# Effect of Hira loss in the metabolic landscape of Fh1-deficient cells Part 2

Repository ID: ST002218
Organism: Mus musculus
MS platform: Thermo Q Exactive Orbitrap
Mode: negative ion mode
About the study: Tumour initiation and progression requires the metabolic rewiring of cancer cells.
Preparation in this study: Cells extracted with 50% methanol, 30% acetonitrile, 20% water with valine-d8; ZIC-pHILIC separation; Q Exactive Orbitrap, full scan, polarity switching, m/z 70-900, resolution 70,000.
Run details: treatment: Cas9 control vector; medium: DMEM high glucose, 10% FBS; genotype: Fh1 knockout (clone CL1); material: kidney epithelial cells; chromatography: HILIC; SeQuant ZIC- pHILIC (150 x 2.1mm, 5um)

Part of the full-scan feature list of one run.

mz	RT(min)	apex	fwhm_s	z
140.919	17.00	1.3e5	116	-
84.009	17.02	6.3e5	13	-
100.986	17.02	4.4e5	131	-
106.041	17.02	2.6e5	10	-
83.025	17.02	2.0e5	8	-
78.919	17.02	1.8e5	119	-
103.015	17.02	1.2e5	296	-
137.036	17.02	1.1e5	155	-
78.959	17.04	1.9e5	24	-
87.009	17.06	4.4e5	33	-
129.056	17.10	3.6e5	6	1
116.929	17.15	6.0e5	5	-
124.040	17.17	9.5e4	235	-
146.013	17.17	9.0e4	178	-
98.025	17.19	7.1e5	9	-
140.966	17.23	8.6e4	112	-
73.030	17.27	7.1e5	22	-
84.009	17.30	6.2e5	17	-
90.971	17.32	2.5e5	61	-
100.986	17.42	6.6e5	13	-
143.916	17.42	6.1e5	5	-
117.929	17.42	2.5e5	5	-
99.926	17.42	2.4e5	5	-
134.895	17.42	2.1e5	14	-
78.959	17.42	1.9e5	9	-
105.936	17.42	1.9e5	5	-
142.917	17.42	1.4e5	108	-
167.058	17.42	1.3e5	200	-
168.050	17.42	1.2e5	259	-
195.906	17.42	1.0e5	13	-
135.971	17.42	9.7e4	6	-
94.993	17.49	5.7e5	107	-
156.943	17.51	1.3e5	106	-
98.025	17.53	6.8e5	5	-
78.959	17.53	1.4e5	13	-
114.934	17.55	1.2e5	5	-
206.047	17.57	1.3e5	115	-
300.885	17.57	1.0e5	72	-
98.025	17.59	7.0e5	9	-
224.916	17.59	4.0e5	55	-
180.958	17.59	9.4e4	77	-
85.030	17.62	4.8e5	43	-
87.009	17.62	4.7e5	41	-
129.056	17.62	3.8e5	41	-
264.909	17.62	3.2e5	13	-
266.929	17.62	1.2e5	8	-
246.930	17.62	1.0e5	43	-
312.012	17.62	8.9e4	29	-
436.845	17.64	2.6e5	6	-
330.881	17.64	2.4e5	6	-
370.873	17.64	2.2e5	8	-
80.917	17.64	1.8e5	120	-
120.972	17.64	1.2e5	84	-
146.966	17.64	1.0e5	14	-
304.901	17.64	9.9e4	6	-
89.025	17.66	1.0e6	157	-
73.030	17.66	7.0e5	10	-
376.866	17.66	2.0e5	5	-
396.862	17.66	1.7e5	5	-
564.791	17.66	1.3e5	5	-
670.757	17.66	1.3e5	5	-
449.844	17.66	1.0e5	6	-
98.025	17.72	7.2e5	43	-
98.967	17.72	3.0e5	115	-
158.944	17.74	3.5e5	9	-
100.974	17.74	2.2e5	6	-
102.056	17.76	3.4e5	5	-
162.937	17.76	2.7e5	4	-
100.996	17.76	2.4e5	5	-
162.982	17.78	3.8e5	17	-
392.855	17.78	3.1e5	14	-
166.949	17.78	2.0e5	6	-
100.975	17.80	2.5e5	17	-
100.997	17.80	2.4e5	6	-
188.913	17.80	2.2e5	16	-
100.981	17.80	2.0e5	19	-
248.895	17.80	1.3e5	12	-
182.989	17.82	1.2e6	20	-
825.228	17.82	8.1e5	12	-
180.926	17.82	6.8e5	17	-
246.898	17.82	5.1e5	19	-
100.982	17.82	4.7e5	11	-
228.913	17.82	2.9e5	6	-
220.919	17.82	1.7e5	6	-
147.963	17.82	1.2e5	6	-
228.922	17.84	1.1e6	17	-
388.888	17.84	9.4e5	15	-
162.967	17.84	9.3e5	20	-
588.836	17.84	8.1e5	14	-
633.295	17.84	7.9e5	12	-
431.869	17.84	7.5e5	15	-
754.083	17.84	7.1e5	15	-
727.780	17.84	6.3e5	12	-
780.763	17.84	6.2e5	11	-
100.989	17.84	5.5e5	20	-
652.817	17.84	5.5e5	11	-
85.986	17.84	5.1e5	15	-
228.947	17.84	4.8e5	17	-
162.970	17.84	4.6e5	19	-
228.897	17.84	4.5e5	17	-
286.891	17.84	4.4e5	15	-
138.999	17.84	3.6e5	11	-
758.784	17.84	3.3e5	12	-
736.799	17.84	1.6e5	10	-
74.962	17.84	1.3e5	9	-
166.936	17.84	9.5e4	10	-
568.833	17.87	1.2e6	12	-
250.940	17.87	1.2e6	20	-
674.798	17.87	1.1e6	11	-
400.841	17.87	1.0e6	15	-
621.816	17.87	9.1e5	11	-
686.276	17.87	8.0e5	12	2
400.846	17.87	7.9e5	12	-
537.833	17.87	7.6e5	15	-
769.772	17.87	7.5e5	7	-
495.843	17.87	7.4e5	9	-
462.869	17.87	6.7e5	17	-
822.754	17.87	6.0e5	7	-
716.789	17.87	6.0e5	12	-
168.973	17.87	5.9e5	21	-
515.851	17.87	5.3e5	9	-
663.807	17.87	5.3e5	6	-
253.927	17.87	4.4e5	9	-
473.859	17.87	4.3e5	7	-
454.353	17.87	3.5e5	11	-
705.798	17.87	3.5e5	15	-
205.966	17.87	3.2e5	11	-
760.095	17.87	3.2e5	11	-
185.976	17.87	3.1e5	17	-
187.955	17.87	2.9e5	16	-
814.237	17.87	1.9e5	10	-
73.728	17.87	1.8e5	17	-
91.639	17.87	1.6e5	12	-
163.994	17.87	1.4e5	17	-
91.996	17.87	9.6e4	20	-
643.797	17.89	1.1e6	14	-
295.406	17.89	1.1e6	15	-
237.932	17.89	9.6e5	17	-
719.264	17.89	9.3e5	12	2
257.923	17.89	7.6e5	13	-
82.974	17.89	7.3e5	15	-
767.415	17.89	7.0e5	10	-
383.890	17.89	5.6e5	9	-
303.909	17.89	5.2e5	12	-
873.380	17.89	4.4e5	10	-
747.790	17.89	4.0e5	10	-
274.926	17.89	3.9e5	11	-
898.207	17.89	3.8e5	6	-
230.948	17.89	3.8e5	19	-
354.926	17.89	3.6e5	10	-
359.892	17.89	3.5e5	9	-
244.963	17.89	3.5e5	16	-
100.220	17.89	3.5e5	14	-
151.958	17.89	3.4e5	12	-
83.726	17.89	3.4e5	12	-
99.043	17.89	2.5e5	19	-
420.865	17.89	1.8e5	20	-
91.641	17.89	1.6e5	14	-
109.986	17.89	1.5e5	11	-
213.971	17.89	1.5e5	12	-
449.861	17.91	1.2e6	12	-
468.856	17.91	1.2e6	16	-
522.864	17.91	9.7e5	14	-
489.854	17.91	8.9e5	15	-
813.736	17.91	8.8e5	12	-
739.260	17.91	7.7e5	10	2
855.726	17.91	6.9e5	9	-
355.902	17.91	6.6e5	14	-
845.227	17.91	6.5e5	9	-
363.887	17.91	6.0e5	17	-
142.996	17.91	6.0e5	11	-
732.096	17.91	5.9e5	12	-
860.047	17.91	5.7e5	9	-
886.727	17.91	4.9e5	6	-
381.880	17.91	4.7e5	9	-
833.745	17.91	4.6e5	12	-
527.331	17.91	4.5e5	4	-
838.058	17.91	4.3e5	10	-
602.308	17.91	4.2e5	6	-
724.774	17.91	4.1e5	10	-
183.984	17.91	3.9e5	9	-
752.768	17.91	3.9e5	6	-
567.830	17.91	3.9e5	9	-
293.920	17.91	3.9e5	9	-
708.273	17.91	3.5e5	15	-
199.956	17.91	3.5e5	7	-
706.781	17.91	3.2e5	11	-
710.275	17.91	1.9e5	9	-
469.851	17.91	1.5e5	16	-
99.006	17.93	9.5e5	14	-
772.245	17.93	9.4e5	10	2
866.718	17.93	8.2e5	10	-
297.915	17.93	8.2e5	17	-
580.313	17.93	6.4e5	11	2
792.243	17.93	6.2e5	11	-
789.405	17.93	5.8e5	11	-
555.826	17.93	5.6e5	6	-
683.440	17.93	5.5e5	10	-
574.821	17.93	4.1e5	9	-
128.981	17.93	4.0e5	9	-
315.402	17.93	3.8e5	9	-
789.781	17.93	3.7e5	10	-
352.862	17.93	3.6e5	12	-
129.976	17.93	3.6e5	10	-
82.972	17.93	2.9e5	15	-
438.908	17.93	1.5e5	6	-
169.968	17.93	1.5e5	22	-
79.865	17.93	9.8e4	7	-
79.866	17.93	9.2e4	10	-
864.718	17.95	8.1e5	14	-
269.928	17.95	7.7e5	17	-
191.950	17.95	6.8e5	17	-
228.917	17.95	4.8e5	17	-
610.825	17.95	4.5e5	11	-
800.772	17.95	4.4e5	6	-
165.973	17.95	4.3e5	11	-
811.761	17.95	4.0e5	6	-
166.950	17.95	4.0e5	11	-
211.953	17.95	3.8e5	6	-
390.380	17.95	3.6e5	7	-
720.766	17.95	3.4e5	14	-
750.265	17.95	3.1e5	9	-
231.943	17.95	3.1e5	11	-
162.980	17.95	2.9e5	12	-
228.964	17.95	2.9e5	11	-
895.367	17.95	2.8e5	12	-
162.971	17.95	2.8e5	17	-
188.966	17.95	1.7e5	19	-
163.017	17.95	1.6e5	20	-
227.948	17.95	1.2e5	15	-
84.991	17.97	9.9e5	21	-
100.002	17.97	5.6e5	16	-
270.929	17.97	5.0e5	17	-
208.954	17.97	3.7e5	5	-
694.805	17.97	3.1e5	11	-
759.760	17.97	3.1e5	14	-
229.026	17.97	1.5e5	16	-
273.925	17.99	5.6e5	19	-
271.946	17.99	1.5e5	16	-
84.009	18.01	7.1e5	70	-
188.931	18.01	6.2e5	20	-
186.972	18.01	5.3e5	21	-
166.965	18.01	3.4e5	8	-
133.087	18.01	2.1e5	5	-
620.785	18.03	5.4e5	6	-
100.990	18.03	4.2e5	9	-
264.909	18.03	2.5e5	8	-
162.902	18.03	2.0e5	10	-
668.764	18.05	6.5e5	5	-
461.838	18.05	5.2e5	6	-
673.766	18.05	4.5e5	5	-
640.781	18.05	3.1e5	5	-
82.974	18.05	2.9e5	9	-
158.944	18.05	2.4e5	13	-
124.983	18.05	1.5e5	19	-
394.861	18.07	1.1e6	6	-
856.675	18.07	6.9e5	5	-
750.710	18.07	6.7e5	5	-
606.790	18.07	5.1e5	5	-
392.881	18.07	4.2e5	6	-
356.375	18.07	2.6e5	5	-
498.846	18.07	2.1e5	4	-
118.952	18.07	1.4e5	14	-
363.860	18.09	1.2e6	5	1
372.878	18.09	9.5e5	8	-
284.899	18.09	6.8e5	8	-
424.829	18.09	6.7e5	6	-
286.917	18.09	6.5e5	8	-
272.901	18.09	5.7e5	8	-
328.889	18.09	5.6e5	8	-
293.899	18.09	5.4e5	9	-
302.891	18.09	5.1e5	10	-
326.909	18.09	4.9e5	8	-
766.684	18.09	4.6e5	5	-
622.764	18.09	4.6e5	5	-
359.871	18.09	4.4e5	9	-
474.807	18.09	3.6e5	5	-
684.738	18.09	3.4e5	5	-
290.894	18.09	2.8e5	8	-
465.835	18.09	2.7e5	5	-
518.798	18.09	2.6e5	5	-
378.865	18.09	2.6e5	5	-
418.858	18.09	1.6e5	5	-
410.834	18.12	8.9e5	8	-
222.924	18.12	8.1e5	10	-
594.747	18.12	7.4e5	6	-
660.720	18.12	6.9e5	5	-
472.834	18.12	4.7e5	6	-
371.847	18.12	4.1e5	5	-
638.738	18.12	3.9e5	8	-
206.929	18.12	3.9e5	10	-
782.657	18.12	3.4e5	5	-
253.906	18.12	3.3e5	8	-
312.894	18.12	3.0e5	6	-
481.809	18.12	1.4e5	5	-
494.816	18.12	1.3e5	6	-
266.914	18.14	9.8e5	10	-
161.958	18.14	8.3e5	14	-
180.952	18.14	6.0e5	13	-
187.934	18.14	5.3e5	8	-
676.693	18.14	4.6e5	5	-
220.945	18.14	4.2e5	9	-
375.845	18.14	4.2e5	5	-
344.863	18.14	4.1e5	8	-
166.936	18.14	4.1e5	13	-
490.781	18.14	3.8e5	5	-
610.721	18.14	3.6e5	6	-
391.819	18.14	3.5e5	5	-
534.771	18.14	3.5e5	5	-
309.873	18.14	3.3e5	6	-
692.668	18.14	3.3e5	4	-
572.727	18.14	3.2e5	8	-
654.712	18.14	3.2e5	6	-
556.753	18.14	3.2e5	6	-
440.803	18.14	3.1e5	6	-
379.834	18.14	3.1e5	5	-
342.883	18.14	3.0e5	8	-
798.632	18.14	2.8e5	5	-
198.963	18.14	2.6e5	11	-
510.790	18.14	2.1e5	6	-
394.839	18.14	1.8e5	5	-
390.851	18.14	1.7e5	5	-
328.868	18.14	1.6e5	8	-
628.694	18.14	1.3e5	10	-
300.873	18.14	1.2e5	11	-
548.747	18.16	1.2e6	9	-
426.808	18.16	1.2e6	9	-
156.952	18.16	1.1e6	14	-
586.703	18.16	8.5e5	8	-
504.757	18.16	7.5e5	9	-
488.809	18.16	4.9e5	9	-
269.880	18.16	4.6e5	8	-
526.765	18.16	3.6e5	8	-
550.745	18.16	3.5e5	6	-
288.875	18.16	3.0e5	10	-
285.854	18.16	2.8e5	9	-
325.847	18.16	2.7e5	6	-
428.806	18.16	2.7e5	8	-
814.606	18.16	2.5e5	5	-
632.730	18.16	2.3e5	6	-
610.747	18.16	2.0e5	5	-
648.703	18.16	2.0e5	8	-
431.811	18.16	1.9e5	5	-
830.580	18.16	1.8e5	6	-
203.908	18.16	1.7e5	4	-
82.974	18.16	1.6e5	9	-
222.903	18.16	1.6e5	10	-
344.841	18.16	9.5e4	7	-
564.721	18.18	9.1e5	10	-
73.030	18.18	7.4e5	43	-
400.790	18.18	7.2e5	7	-
520.731	18.18	4.2e5	7	-
360.836	18.18	3.9e5	10	-
284.886	18.18	3.0e5	11	-
686.659	18.18	2.8e5	7	-
566.719	18.18	2.7e5	9	-
196.906	18.18	2.7e5	11	-
708.641	18.18	2.6e5	5	-
588.701	18.18	2.5e5	6	-
670.686	18.18	2.5e5	6	-
366.870	18.18	2.5e5	10	-
626.721	18.18	2.5e5	7	-
626.695	18.18	2.4e5	5	-
318.865	18.18	2.3e5	10	-
242.895	18.18	1.9e5	9	-
604.675	18.18	1.9e5	9	-
158.970	18.18	1.8e5	14	-
588.765	18.18	1.7e5	7	-
204.903	18.18	1.5e5	9	-
236.919	18.18	1.5e5	9	-
710.639	18.18	1.2e5	7	-
182.923	18.18	1.2e5	19	-
98.948	18.18	1.0e5	9	-
184.947	18.18	9.5e4	9	-
360.798	18.20	1.1e6	9	-
141.974	18.20	1.1e6	15	-
260.906	18.20	1.1e6	11	-
414.766	18.20	8.6e5	9	-
119.002	18.20	7.2e5	14	-
238.898	18.20	6.1e5	11	-
382.844	18.20	5.7e5	9	-
504.783	18.20	5.6e5	10	-
97.984	18.20	5.5e5	15	-
244.932	18.20	5.4e5	13	-
580.695	18.20	5.0e5	9	-
602.677	18.20	3.6e5	9	-
406.824	18.20	3.4e5	11	-
300.860	18.20	3.4e5	9	-
444.780	18.20	3.3e5	9	-
416.765	18.20	3.0e5	9	-
460.754	18.20	2.9e5	8	-
582.693	18.20	2.9e5	8	-
183.965	18.20	2.6e5	13	-
280.850	18.20	2.0e5	9	-
210.882	18.20	2.0e5	9	-
182.910	18.20	1.9e5	11	-
172.926	18.20	1.9e5	11	-
702.632	18.20	1.9e5	9	-
224.884	18.20	1.9e5	10	-
256.870	18.20	1.8e5	8	-
